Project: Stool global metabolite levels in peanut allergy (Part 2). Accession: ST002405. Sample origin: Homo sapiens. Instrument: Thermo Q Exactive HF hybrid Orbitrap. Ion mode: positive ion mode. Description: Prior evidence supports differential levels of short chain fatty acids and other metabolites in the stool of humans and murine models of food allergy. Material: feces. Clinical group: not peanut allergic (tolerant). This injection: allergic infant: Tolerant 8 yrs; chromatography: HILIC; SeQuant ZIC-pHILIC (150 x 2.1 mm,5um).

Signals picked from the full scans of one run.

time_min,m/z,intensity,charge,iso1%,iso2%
9.27,331.2348,2.0e5,-,-,-
9.27,237.1224,1.9e5,-,-,-
9.29,86.0971,6.5e5,-,-,-
9.29,117.0682,6.4e5,-,-,-
9.29,204.1225,3.3e5,-,-,-
9.29,203.1382,3.1e5,-,-,-
9.29,260.1230,3.1e5,-,-,-
9.29,241.1306,2.7e5,-,-,-
9.29,292.1009,2.1e5,-,-,-
9.29,198.1968,2.1e5,-,-,-
9.29,342.1315,1.9e5,-,-,-
9.29,302.2061,1.8e5,-,-,-
9.29,77.9366,1.4e5,-,-,-
9.32,279.0993,8.3e5,1,11,-
9.32,116.0581,6.3e5,-,-,-
9.32,115.7745,6.0e5,-,-,-
9.32,333.1637,5.9e5,-,-,-
9.32,209.1280,3.8e5,-,-,-
9.32,254.1032,3.7e5,-,-,-
9.32,342.1276,3.1e5,-,-,-
9.32,135.1019,3.0e5,-,-,-
9.32,241.1280,2.8e5,-,-,-
9.32,266.1624,2.1e5,-,-,-
9.32,323.1227,2.1e5,-,-,-
9.32,354.2832,1.7e5,-,-,-
9.34,279.1019,6.8e5,1,13,-
9.34,169.0978,6.2e5,-,-,-
9.34,199.0720,3.4e5,-,-,-
9.34,333.1666,3.1e5,-,-,-
9.34,224.0908,3.0e5,-,-,-
9.34,345.2231,3.0e5,-,-,-
9.34,226.1548,3.0e5,-,-,-
9.34,273.1066,2.9e5,-,-,-
9.34,175.1067,2.9e5,-,-,-
9.34,225.1222,2.9e5,-,-,-
9.34,292.1512,2.8e5,-,-,-
9.34,134.0815,2.8e5,-,-,-
9.34,407.1649,2.6e5,-,-,-
9.34,266.1598,2.5e5,-,-,-
9.34,134.0861,2.2e5,-,-,-
9.34,75.0763,2.2e5,-,-,-
9.34,165.0546,2.1e5,-,-,-
9.34,365.1449,2.0e5,-,-,-
9.34,428.1650,1.9e5,-,-,-
9.37,182.0920,6.7e5,-,-,-
9.37,147.1212,4.0e5,-,-,-
9.37,77.9393,1.4e5,-,-,-
9.39,234.1325,8.8e5,-,-,-
9.39,116.0254,6.7e5,-,-,-
9.39,115.7977,5.1e5,-,-,-
9.39,116.3452,4.3e5,-,-,-
9.39,254.1509,3.1e5,-,-,-
9.39,237.1467,2.4e5,-,-,-
9.42,115.7755,5.7e5,-,-,-
9.42,175.1084,5.3e5,-,-,-
9.42,116.3678,4.6e5,-,-,-
9.42,202.0698,4.1e5,-,-,-
9.42,218.1124,3.9e5,-,-,-
9.42,203.1396,3.6e5,-,-,-
9.42,124.1007,3.4e5,-,-,-
9.42,345.2249,3.1e5,-,-,-
9.42,224.0925,2.9e5,-,-,-
9.42,226.1561,2.6e5,-,-,-
9.42,281.1483,2.3e5,-,-,-
9.42,107.8742,2.1e5,-,-,-
9.42,288.1065,1.7e5,-,-,-
9.44,232.1361,5.7e5,-,-,-
9.44,121.0815,5.4e5,-,-,-
9.44,209.1291,4.2e5,-,-,-
9.44,104.0712,3.3e5,-,-,-
9.44,237.1486,2.8e5,-,-,-
9.44,216.1222,2.7e5,-,-,-
9.44,254.1485,2.6e5,-,-,-
9.44,240.1333,2.5e5,-,-,-
9.47,116.0568,5.7e5,-,-,-
9.47,116.0855,5.4e5,-,-,-
9.47,182.1248,4.2e5,-,-,-
9.47,139.0182,4.1e5,-,-,-
9.49,202.0714,7.3e5,-,-,-
9.49,84.0815,3.8e5,-,-,-
9.49,147.0438,3.0e5,-,-,-
9.49,313.1495,3.0e5,-,-,-
9.49,117.0975,2.8e5,-,-,-
9.49,159.0958,2.4e5,-,-,-
9.49,119.0787,2.2e5,-,-,-
9.49,239.1022,2.2e5,-,-,-
9.49,248.1123,2.2e5,-,-,-
9.49,110.0718,2.0e5,-,-,-
9.52,182.0365,8.5e5,-,-,-
9.52,156.0407,5.0e5,-,-,-
9.52,218.1144,5.0e5,-,-,-
9.52,114.0919,5.0e5,-,-,-
9.52,214.1177,4.9e5,-,-,-
9.52,157.0973,4.5e5,-,-,-
9.52,211.1050,4.4e5,-,-,-
9.52,327.1570,3.2e5,-,-,-
9.52,173.0923,3.1e5,-,-,-
9.52,272.2316,2.6e5,-,-,-
9.52,188.0920,2.6e5,-,-,-
9.52,360.1993,2.6e5,-,-,-
9.52,86.3557,2.5e5,-,-,-
9.52,216.1236,2.5e5,-,-,-
9.52,214.1079,2.4e5,-,-,-
9.52,204.0979,2.1e5,-,-,-
9.52,316.1495,1.9e5,-,-,-
9.52,107.8698,1.8e5,-,-,-
9.52,200.1038,1.6e5,-,-,-
9.52,281.1134,1.6e5,-,-,-
9.52,77.9374,1.5e5,-,-,-
9.54,259.0936,7.2e5,-,-,-
9.54,236.1828,3.6e5,-,-,-
9.54,133.5846,3.5e5,-,-,-
9.54,360.2032,2.8e5,-,-,-
9.54,185.1035,2.7e5,-,-,-
9.54,196.0604,2.5e5,-,-,-
9.54,246.1095,2.4e5,-,-,-
9.54,204.0988,2.1e5,-,-,-
9.54,187.1079,2.1e5,-,-,-
9.54,228.0858,1.8e5,-,-,-
9.54,77.9371,1.3e5,-,-,-
9.57,210.0769,6.5e5,-,-,-
9.57,214.1194,6.2e5,-,-,-
9.57,300.3383,6.0e5,-,-,-
9.57,259.0912,5.8e5,-,-,-
9.57,116.0263,5.6e5,-,-,-
9.57,210.0753,3.8e5,-,-,-
9.57,141.0661,3.4e5,-,-,-
9.57,267.1189,2.6e5,-,-,-
9.57,116.3453,2.6e5,-,-,-
9.57,219.1332,2.3e5,-,-,-
9.57,191.1064,2.2e5,-,-,-
9.57,107.0494,1.8e5,-,-,-
9.57,181.4995,1.8e5,-,-,-
9.57,171.1495,1.6e5,-,-,-
9.57,347.0943,1.6e5,-,-,-
9.57,182.6653,1.6e5,-,-,-
9.59,218.1397,5.9e5,-,-,-
9.59,245.1373,5.7e5,-,-,-
9.59,227.1266,5.7e5,-,-,-
9.59,166.0868,4.8e5,-,-,-
9.59,95.0496,4.5e5,-,-,-
9.59,227.1289,3.7e5,-,-,-
9.59,202.0719,3.4e5,-,-,-
9.59,269.1480,2.5e5,-,-,-
9.59,179.1546,2.3e5,-,-,-
9.59,426.2096,2.3e5,-,-,-
9.59,426.2149,2.2e5,-,-,-
9.59,269.1508,2.2e5,-,-,-
9.59,267.1324,2.0e5,-,-,-
9.59,107.8769,1.7e5,-,-,-
9.59,327.1152,1.6e5,-,-,-
9.59,181.9927,1.6e5,-,-,-
9.59,313.1525,1.6e5,-,-,-
9.62,234.1437,8.6e5,-,-,-
9.62,190.1274,7.7e5,-,-,-
9.62,91.0548,7.4e5,-,-,-
9.62,262.1661,7.0e5,1,19,-
9.62,218.1379,6.1e5,-,-,-
9.62,262.1636,6.0e5,1,22,-
9.62,245.1393,5.8e5,-,-,-
9.62,171.1130,4.9e5,-,-,-
9.62,231.1694,4.7e5,-,-,-
9.62,118.0655,4.3e5,-,-,-
9.62,220.1167,4.2e5,-,-,-
9.62,245.1484,3.6e5,-,-,-
9.62,297.1430,3.3e5,-,-,-
9.62,116.1178,3.3e5,-,-,-
9.62,84.0814,3.1e5,-,-,-
9.62,209.1169,2.9e5,-,-,-
9.62,317.2168,2.8e5,-,-,-
9.62,222.1334,2.7e5,-,-,-
9.62,121.1016,2.6e5,-,-,-
9.62,121.0651,2.6e5,-,-,-
9.62,256.1359,2.5e5,-,-,-
9.62,178.0898,2.5e5,-,-,-
9.62,267.1210,2.3e5,-,-,-
9.62,124.0394,2.1e5,-,-,-
9.62,156.0657,2.1e5,-,-,-
9.62,74.0972,1.9e5,-,-,-
9.62,202.1082,1.9e5,-,-,-
9.62,363.1534,1.8e5,-,-,-
9.62,202.1437,1.7e5,-,-,-
9.62,240.1215,1.7e5,-,-,-
9.62,285.1550,1.6e5,-,-,-
9.62,252.1064,1.6e5,-,-,-
9.62,343.1483,1.4e5,-,-,-
9.64,147.0445,8.2e5,-,-,-
9.64,305.1327,7.1e5,1,9,-
9.64,162.0766,6.6e5,-,-,-
9.64,114.0919,6.0e5,-,-,-
9.64,95.0499,4.4e5,-,-,-
9.64,243.1328,2.8e5,-,-,-
9.64,214.0699,2.5e5,-,-,-
9.64,258.1441,2.5e5,-,-,-
9.64,242.1125,2.4e5,-,-,-
9.64,215.1026,2.1e5,-,-,-
9.64,203.1397,2.1e5,-,-,-
9.64,252.1089,2.0e5,-,-,-
9.64,223.1077,1.8e5,-,-,-
9.64,314.0828,1.7e5,-,-,-
9.64,473.1764,1.7e5,-,-,-
9.64,202.0821,1.6e5,-,-,-
9.64,203.1036,1.6e5,-,-,-
9.64,284.1234,1.5e5,-,-,-
9.64,322.1860,1.5e5,-,-,-
9.64,326.1448,1.5e5,-,-,-
9.64,144.1023,1.5e5,-,-,-
9.64,327.1181,1.3e5,-,-,-
9.67,234.1458,6.8e5,-,-,-
9.67,231.1713,6.7e5,-,-,-
9.67,171.1134,5.8e5,-,-,-
9.67,288.2043,5.4e5,-,-,-
9.67,305.1357,5.1e5,1,12,-
9.67,177.0876,4.9e5,-,-,-
9.67,297.1459,2.9e5,-,-,-
9.67,319.1488,2.8e5,-,-,-
9.67,176.1284,2.6e5,-,-,-
9.67,241.1171,2.4e5,-,-,-
9.67,243.1350,2.3e5,-,-,-
9.67,156.0410,2.2e5,-,-,-
9.67,227.1023,2.1e5,-,-,-
9.67,342.1641,2.0e5,-,-,-
9.67,294.1799,2.0e5,-,-,-
9.67,254.1037,2.0e5,-,-,-
9.67,242.1013,2.0e5,-,-,-
9.67,371.1443,2.0e5,-,-,-
9.67,243.1465,2.0e5,-,-,-
9.67,241.1195,2.0e5,-,-,-
9.67,100.0761,1.9e5,-,-,-
9.67,304.1491,1.8e5,-,-,-
9.67,204.1243,1.6e5,-,-,-
9.67,181.0976,1.5e5,-,-,-
9.67,178.0903,1.4e5,-,-,-
9.67,196.0977,1.3e5,-,-,-
9.67,312.1549,1.3e5,-,-,-
9.70,176.5848,5.9e5,-,-,-
9.70,160.1084,5.6e5,-,-,-
9.70,259.1278,5.4e5,-,-,-
9.70,214.0719,3.6e5,-,-,-
9.70,139.0183,3.6e5,-,-,-
9.70,225.0992,2.0e5,-,-,-
9.70,133.1058,1.9e5,-,-,-
9.70,187.1086,1.7e5,-,-,-
9.70,314.0868,1.5e5,-,-,-
9.72,245.1506,6.3e5,-,-,-
9.72,226.0833,4.3e5,-,-,-
9.72,242.1147,2.8e5,-,-,-
9.72,195.1137,2.6e5,-,-,-
9.72,312.1305,2.4e5,-,-,-
9.72,258.0959,2.3e5,-,-,-
9.72,278.1246,2.1e5,-,-,-
9.72,267.1352,2.0e5,-,-,-
9.72,213.1240,1.9e5,-,-,-
9.72,320.1326,1.8e5,-,-,-
9.72,242.1036,1.7e5,-,-,-
9.72,135.1022,1.7e5,-,-,-
9.72,252.1350,1.7e5,-,-,-
9.72,318.1649,1.6e5,-,-,-
9.72,257.0782,1.5e5,-,-,-
9.72,230.1022,1.5e5,-,-,-
9.72,138.0191,1.5e5,-,-,-
9.72,189.0874,1.5e5,-,-,-
9.72,317.0861,1.3e5,-,-,-
9.72,230.1144,1.3e5,-,-,-
9.72,286.1385,1.3e5,-,-,-
9.75,169.0976,8.2e5,-,-,-
9.75,317.1328,7.6e5,1,19,-
9.75,247.1664,6.6e5,-,-,-
9.75,247.1641,5.1e5,-,-,-
9.75,180.0694,3.7e5,-,-,-
9.75,226.0813,3.3e5,-,-,-
9.75,339.1148,2.2e5,-,-,-
9.75,258.1461,2.1e5,-,-,-
9.75,239.1039,2.0e5,-,-,-
9.75,300.1259,1.8e5,-,-,-
9.78,160.1093,7.4e5,-,-,-
9.78,232.1192,3.3e5,-,-,-
9.78,341.1439,2.9e5,-,-,-
9.78,301.1017,2.5e5,-,-,-
9.78,169.0362,2.2e5,-,-,-
9.78,225.0974,2.2e5,-,-,-
9.78,291.1172,1.9e5,-,-,-
9.78,304.1523,1.8e5,-,-,-
9.78,371.1468,1.6e5,-,-,-
9.78,258.0988,1.6e5,-,-,-
9.78,188.1033,1.6e5,-,-,-
9.78,300.1571,1.4e5,-,-,-
9.78,283.1306,1.3e5,-,-,-
9.80,273.1070,8.7e5,1,16,-
9.80,128.0710,4.2e5,-,-,-
9.80,88.0763,3.7e5,-,-,-
9.80,257.1119,3.0e5,-,-,-
9.80,312.1270,2.2e5,-,-,-
9.80,302.1364,1.8e5,-,-,-
9.80,234.0984,1.8e5,-,-,-
9.80,269.1123,1.6e5,-,-,-
9.80,302.1221,1.5e5,-,-,-
9.80,180.1602,1.4e5,-,-,-
9.80,356.1796,1.4e5,-,-,-
9.83,180.0771,6.8e5,-,-,-
9.83,237.1244,5.7e5,-,-,-
9.83,288.2015,4.8e5,1,22,-
9.83,313.1777,4.0e5,1,27,-
9.83,144.9825,3.3e5,-,-,-
9.83,257.1145,2.5e5,-,-,-
9.83,339.1184,2.3e5,-,-,-
9.83,341.1475,2.2e5,-,-,-
9.83,188.0921,1.9e5,-,-,-
9.83,302.1334,1.9e5,-,-,-
9.83,270.0988,1.9e5,-,-,-
9.83,269.1144,1.7e5,-,-,-
9.83,180.0872,1.7e5,-,-,-
9.83,318.1675,1.6e5,-,-,-
9.83,183.0772,1.5e5,-,-,-
9.83,241.0810,1.5e5,-,-,-
9.83,269.1593,1.5e5,-,-,-
9.83,323.1813,1.5e5,-,-,-
9.83,260.1507,1.4e5,-,-,-
9.83,152.0708,1.3e5,-,-,-
9.85,163.0714,8.0e5,-,-,-
9.85,161.0922,7.5e5,-,-,-
9.85,160.1686,7.2e5,-,-,-
9.85,218.1143,6.2e5,-,-,-
9.85,237.1225,6.1e5,1,27,-
9.85,141.0662,4.9e5,-,-,-
9.85,240.0878,4.0e5,-,-,-
9.85,158.0819,3.9e5,-,-,-
9.85,170.0930,3.8e5,-,-,-
9.85,291.1566,3.2e5,-,-,-
9.85,240.0858,2.4e5,-,-,-
9.85,186.0768,2.4e5,-,-,-
9.85,194.1033,2.3e5,-,-,-
9.85,317.2203,2.2e5,-,-,-
9.85,356.1834,2.2e5,-,-,-
9.85,256.1192,2.0e5,-,-,-
9.85,135.1022,2.0e5,-,-,-
9.85,100.0764,1.9e5,-,-,-
9.85,249.6176,1.8e5,-,-,-
9.85,260.1482,1.6e5,-,-,-
9.85,253.1177,1.6e5,-,-,-
9.85,275.0737,1.6e5,-,-,-
9.85,240.1082,1.5e5,-,-,-
9.85,339.1547,1.3e5,-,-,-
9.88,220.1184,7.1e5,1,16,-
9.88,344.0896,6.7e5,-,-,-
9.88,150.0587,6.1e5,-,-,-
9.88,231.1352,4.6e5,-,-,-
9.88,411.1493,4.5e5,-,-,-
9.88,411.1537,3.8e5,-,-,-
9.88,313.1740,3.7e5,1,29,-
9.88,172.0720,2.6e5,-,-,-
9.88,244.0801,2.3e5,-,-,-
9.88,273.1458,2.3e5,-,-,-
9.88,239.1510,2.2e5,-,-,-
9.88,301.1411,2.2e5,-,-,-
9.88,266.1224,2.1e5,-,-,-
9.88,290.1360,2.0e5,-,-,-
9.88,223.1088,2.0e5,-,-,-
9.88,133.1059,1.9e5,-,-,-
9.88,301.1048,1.7e5,-,-,-
9.88,246.1331,1.7e5,-,-,-
9.88,201.1236,1.7e5,-,-,-
9.88,268.1304,1.6e5,-,-,-
9.88,97.9919,1.4e5,-,-,-
9.88,317.0825,1.4e5,-,-,-
9.88,157.0793,1.4e5,-,-,-
9.88,299.1618,1.4e5,-,-,-
9.88,343.1516,1.3e5,-,-,-
9.88,186.1128,1.3e5,-,-,-
9.88,302.1251,1.3e5,-,-,-
9.88,300.1538,1.3e5,-,-,-
9.88,290.1233,1.3e5,-,-,-
9.91,344.0926,6.8e5,-,-,-
9.91,291.1536,4.7e5,-,-,-
9.91,163.1329,3.5e5,-,-,-
9.91,101.0603,3.2e5,-,-,-
9.91,299.1587,2.8e5,-,-,-
9.91,256.1168,2.4e5,-,-,-
9.91,216.1346,2.1e5,-,-,-
9.91,217.1186,2.1e5,-,-,-
9.91,240.1355,2.0e5,-,-,-
9.91,221.0704,2.0e5,-,-,-
9.91,225.1230,1.7e5,-,-,-
9.91,261.0979,1.7e5,-,-,-
9.91,285.1065,1.6e5,-,-,-
9.91,120.0661,1.6e5,-,-,-
9.91,224.1128,1.5e5,-,-,-
9.91,357.1647,1.4e5,-,-,-
9.91,150.0388,1.3e5,-,-,-
9.93,166.0866,6.0e5,-,-,-
9.93,301.1381,2.6e5,-,-,-
9.93,146.0928,2.2e5,-,-,-
9.93,147.0763,2.2e5,-,-,-
9.93,230.1035,1.9e5,-,-,-
9.96,260.1957,6.9e5,-,-,-
9.96,146.1491,6.5e5,-,-,-
9.96,176.1335,6.0e5,-,-,-
9.96,160.2062,5.0e5,-,-,-
9.96,191.0737,4.4e5,-,-,-
9.96,159.6907,3.7e5,-,-,-
